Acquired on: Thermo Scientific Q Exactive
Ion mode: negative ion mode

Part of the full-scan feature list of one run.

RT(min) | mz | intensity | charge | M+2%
1.21 | 816.576 | 3.9e5 | 1 | -
1.21 | 633.510 | 3.6e5 | - | -
1.22 | 283.264 | 4.8e7 | 1 | 1
1.22 | 303.233 | 1.4e7 | 1 | 2
1.22 | 281.249 | 6.8e6 | 1 | -
1.22 | 327.233 | 5.8e6 | 1 | -
1.22 | 613.541 | 4.7e6 | 1 | 9
1.22 | 585.510 | 3.3e6 | 1 | -
1.22 | 365.267 | 1.2e6 | 1 | -
1.22 | 337.236 | 1.0e6 | - | -
1.22 | 305.249 | 7.6e5 | - | -
1.22 | 307.264 | 7.3e5 | - | -
1.22 | 609.510 | 5.1e5 | - | -
1.22 | 269.249 | 4.7e5 | - | -
1.22 | 301.006 | 4.4e5 | - | -
1.22 | 611.526 | 4.1e5 | - | -
1.23 | 255.233 | 4.1e7 | 1 | 1
1.23 | 279.233 | 8.6e6 | 1 | -
1.23 | 299.026 | 2.7e6 | 1 | 11
1.23 | 301.217 | 2.0e6 | 1 | -
1.23 | 253.217 | 5.0e5 | - | -
1.23 | 300.026 | 4.5e5 | - | -
1.23 | 241.217 | 4.0e5 | - | -
1.23 | 321.211 | 3.7e5 | - | -
1.24 | 322.185 | 2.4e6 | 1 | -
1.24 | 282.153 | 1.7e6 | 1 | -
1.24 | 297.243 | 1.7e6 | 1 | -
1.24 | 291.164 | 1.3e6 | - | -
1.24 | 305.179 | 1.0e6 | - | -
1.24 | 299.259 | 9.3e5 | - | -
1.24 | 225.008 | 8.7e5 | - | -
1.24 | 307.195 | 7.9e5 | - | -
1.24 | 554.346 | 7.9e5 | - | -
1.24 | 269.212 | 7.9e5 | 1 | -
1.24 | 582.377 | 6.9e5 | 1 | -
1.24 | 235.170 | 6.7e5 | - | -
1.24 | 271.228 | 5.9e5 | - | -
1.24 | 301.166 | 5.5e5 | - | -
1.24 | 602.346 | 5.3e5 | 1 | -
1.24 | 320.169 | 4.6e5 | - | -
1.24 | 299.202 | 4.4e5 | - | -
1.24 | 301.015 | 4.3e5 | - | -
1.24 | 241.039 | 3.9e5 | - | -
1.24 | 213.150 | 3.8e5 | - | -
1.24 | 313.239 | 3.6e5 | - | -
1.24 | 172.991 | 2.6e6 | 1 | 20
1.24 | 293.176 | 2.0e6 | 1 | -
1.24 | 244.138 | 1.3e6 | 1 | -
1.24 | 242.122 | 1.3e6 | - | -
1.24 | 242.176 | 8.5e5 | 1 | -
1.24 | 293.179 | 6.5e5 | - | -
1.24 | 329.190 | 5.4e5 | - | -
1.24 | 273.134 | 5.0e5 | - | -
1.24 | 309.171 | 3.8e5 | - | -
1.24 | 138.988 | 3.5e5 | - | -
1.24 | 258.153 | 3.5e5 | - | -
1.25 | 259.119 | 1.2e6 | 1 | -
1.25 | 291.145 | 5.1e5 | - | -
1.25 | 217.108 | 5.1e5 | - | -
1.25 | 97.066 | 3.6e5 | - | -
1.26 | 140.963 | 8.3e5 | - | -
1.26 | 215.092 | 7.4e5 | - | -
1.26 | 119.017 | 6.9e5 | - | -
1.26 | 243.124 | 5.0e5 | - | -
1.26 | 245.103 | 3.7e5 | - | -
1.27 | 141.070 | 8.3e5 | - | -
1.27 | 299.006 | 8.0e5 | - | -
1.27 | 160.935 | 7.4e5 | - | -
1.27 | 277.129 | 7.3e5 | - | -
1.27 | 234.976 | 6.4e5 | - | -
1.27 | 233.103 | 4.5e5 | - | -
1.27 | 314.946 | 3.5e5 | - | -
1.28 | 217.003 | 7.7e6 | 1 | 1
1.28 | 125.900 | 1.2e6 | - | -
1.28 | 158.939 | 1.1e6 | - | -
1.28 | 231.087 | 4.2e5 | - | -
1.29 | 123.902 | 3.1e6 | - | -
1.29 | 145.051 | 1.4e6 | 1 | -
1.29 | 125.899 | 9.2e5 | - | -
1.29 | 155.874 | 7.1e5 | - | -
1.29 | 143.021 | 6.3e5 | - | -
1.29 | 127.897 | 4.5e5 | - | -
1.29 | 180.924 | 4.2e5 | - | -
1.29 | 144.045 | 3.8e5 | - | -
1.29 | 161.082 | 3.8e5 | - | -
1.30 | 142.020 | 3.1e6 | - | -
1.30 | 103.040 | 8.5e5 | - | -
1.30 | 187.097 | 6.5e5 | - | -
1.30 | 305.023 | 5.0e5 | - | -
1.30 | 201.077 | 4.7e5 | - | -
1.30 | 175.061 | 4.3e5 | - | -
1.30 | 147.947 | 4.2e5 | - | -
1.30 | 137.025 | 4.2e5 | - | -
1.30 | 203.092 | 4.1e5 | - | -
1.31 | 201.025 | 2.5e6 | 1 | 14
1.31 | 217.976 | 1.4e6 | 1 | -
1.31 | 138.020 | 1.2e6 | 1 | -
1.31 | 159.066 | 1.0e6 | 1 | -
1.31 | 165.019 | 5.7e5 | - | -
1.31 | 82.954 | 5.0e5 | - | -
1.31 | 128.035 | 4.7e5 | - | -
1.31 | 129.019 | 4.2e5 | - | -
1.31 | 456.182 | 3.4e5 | - | -
1.32 | 223.020 | 1.9e6 | 1 | -
1.32 | 134.047 | 1.7e6 | 1 | -
1.32 | 248.023 | 1.4e6 | 1 | -
1.32 | 87.009 | 1.4e6 | - | -
1.32 | 146.908 | 6.4e5 | - | -
1.32 | 177.077 | 5.5e5 | - | -
1.32 | 117.056 | 5.0e5 | - | -
1.32 | 178.815 | 3.7e5 | - | -
1.33 | 112.986 | 1.7e6 | - | -
1.33 | 105.990 | 1.4e6 | - | -
1.33 | 119.035 | 1.2e6 | 1 | -
1.33 | 146.966 | 9.2e5 | - | -
1.33 | 80.917 | 8.3e5 | - | -
1.33 | 78.919 | 7.8e5 | - | -
1.33 | 99.926 | 7.4e5 | - | -
1.33 | 248.997 | 7.0e5 | - | -
1.33 | 143.916 | 5.5e5 | - | -
1.33 | 98.025 | 4.1e5 | - | -
1.33 | 105.017 | 4.1e5 | - | -
1.33 | 92.975 | 3.6e5 | - | -
1.34 | 98.949 | 2.3e6 | - | -
1.34 | 100.946 | 8.4e5 | - | -
1.34 | 93.035 | 4.1e5 | - | -
1.34 | 202.091 | 3.5e5 | - | -
1.36 | 141.071 | 8.6e5 | - | -
1.36 | 167.836 | 3.7e5 | - | -
1.37 | 365.246 | 2.5e6 | 1 | 29
1.37 | 393.278 | 2.4e6 | 1 | 29
1.38 | 136.863 | 8.7e5 | - | -
1.38 | 140.964 | 6.8e5 | - | -
1.39 | 83.025 | 6.5e6 | 1 | -
1.39 | 134.866 | 7.8e5 | - | -
1.39 | 189.861 | 3.4e5 | - | -
1.40 | 197.808 | 3.7e7 | - | -
1.40 | 195.811 | 3.1e7 | - | -
1.40 | 199.805 | 1.8e7 | 1 | 21
1.40 | 155.866 | 3.5e6 | - | -
1.40 | 172.842 | 1.9e6 | - | -
1.40 | 174.839 | 1.8e6 | - | -
1.40 | 193.816 | 1.7e6 | - | -
1.40 | 96.970 | 1.7e6 | - | -
1.40 | 167.837 | 1.1e6 | - | -
1.40 | 169.834 | 8.7e5 | - | -
1.40 | 198.808 | 8.6e5 | - | -
1.40 | 196.811 | 6.3e5 | - | -
1.40 | 176.836 | 5.9e5 | - | -
1.40 | 157.863 | 5.1e5 | - | -
1.41 | 153.869 | 5.4e6 | - | -
1.41 | 132.868 | 3.3e6 | - | -
1.41 | 134.865 | 1.7e6 | - | -
1.41 | 98.967 | 6.9e5 | - | -
1.41 | 154.869 | 6.5e5 | - | -
1.41 | 156.866 | 4.2e5 | - | -
1.41 | 171.832 | 3.6e5 | - | -
1.43 | 192.959 | 4.0e5 | - | -
1.44 | 182.930 | 6.7e5 | 1 | 46
1.44 | 314.975 | 3.4e5 | - | -
1.45 | 134.895 | 1.7e7 | - | -
1.45 | 160.842 | 6.8e6 | 1 | 95
1.45 | 136.892 | 5.1e6 | - | -
1.45 | 164.836 | 1.9e6 | 1 | 33
1.45 | 135.895 | 1.8e6 | 1 | 33
1.45 | 132.900 | 8.5e5 | - | -
1.45 | 164.838 | 5.2e5 | - | -
1.45 | 158.847 | 4.4e5 | - | -
1.46 | 164.839 | 1.6e6 | - | -
1.46 | 116.973 | 1.5e6 | - | -
1.46 | 155.911 | 7.5e5 | 1 | 69
1.46 | 225.026 | 3.8e5 | - | -
1.46 | 118.970 | 5.1e5 | - | -
1.46 | 128.999 | 4.5e5 | - | -
1.52 | 198.954 | 4.2e5 | - | -
1.85 | 255.822 | 8.1e5 | - | -
1.85 | 257.819 | 7.8e5 | - | -
1.89 | 86.000 | 2.5e6 | - | -
1.89 | 311.169 | 5.0e5 | - | -
1.89 | 325.184 | 4.0e5 | 1 | -
1.90 | 160.936 | 4.2e5 | - | -
1.91 | 255.233 | 3.4e6 | 1 | -
1.91 | 283.264 | 2.2e6 | 1 | -
1.91 | 329.153 | 8.1e5 | - | -
1.91 | 241.012 | 5.3e5 | - | -
1.91 | 297.244 | 3.5e5 | 1 | -
1.92 | 293.176 | 2.3e6 | 1 | -
1.92 | 332.059 | 1.3e6 | 1 | 33
1.92 | 554.346 | 8.1e5 | 1 | -
1.92 | 242.176 | 6.5e5 | 1 | -
1.92 | 530.302 | 5.4e5 | 1 | 29
1.92 | 329.191 | 5.4e5 | - | -
1.92 | 582.378 | 4.6e5 | 1 | -
1.92 | 241.073 | 4.1e5 | - | -
1.92 | 602.346 | 3.9e5 | 1 | -
1.93 | 248.998 | 4.2e6 | 1 | 4
1.93 | 83.025 | 3.9e6 | 1 | -
1.93 | 134.895 | 3.7e6 | - | -
1.93 | 136.892 | 1.2e6 | - | -
1.93 | 514.284 | 6.8e5 | 1 | -
